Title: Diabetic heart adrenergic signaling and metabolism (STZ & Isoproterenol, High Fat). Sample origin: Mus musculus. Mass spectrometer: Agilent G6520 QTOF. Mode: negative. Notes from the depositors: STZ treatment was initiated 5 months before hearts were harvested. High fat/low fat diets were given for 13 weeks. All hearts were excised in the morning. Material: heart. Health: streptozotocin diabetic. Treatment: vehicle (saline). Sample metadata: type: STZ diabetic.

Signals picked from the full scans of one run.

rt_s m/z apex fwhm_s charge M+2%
629 125.007 1.0e3 7 - -
629 96.918 9.3e2 25 - -
629 212.833 9.3e2 16 - -
629 330.745 8.7e2 12 - -
630 914.449 2.6e3 35 1 53
630 210.835 1.9e3 17 - -
630 232.916 1.6e3 16 - -
630 160.057 1.4e3 7 - -
630 820.450 9.6e2 30 - -
630 314.896 9.4e2 12 - -
630 558.582 9.1e2 16 - -
630 386.703 8.4e2 16 - -
630 267.070 8.3e2 8 - -
630 384.707 8.0e2 17 - -
631 254.027 3.7e3 6 - -
631 186.106 2.5e3 5 - -
631 253.041 1.8e3 9 - -
631 395.091 1.7e3 14 - -
631 986.458 1.4e3 17 - -
631 469.088 1.3e3 21 - -
631 972.408 1.1e3 33 - -
631 562.574 1.0e3 18 - -
632 283.061 3.6e3 9 - -
632 195.037 3.1e3 13 - -
632 217.110 1.2e3 11 - -
632 282.242 9.2e2 10 - -
632 144.044 9.0e2 7 - -
633 983.546 3.3e3 5 - -
633 288.978 8.2e2 22 - -
634 269.972 1.3e3 5 - -
634 959.546 1.2e3 7 - -
634 277.068 1.1e3 5 - -
634 248.833 9.5e2 8 - -
634 314.802 8.4e2 7 - -
635 256.844 3.2e3 22 - -
635 258.841 2.8e3 26 - -
635 200.883 2.3e3 32 - -
635 316.801 1.2e3 9 - -
635 298.980 1.0e3 17 - -
635 260.838 8.8e2 21 - -
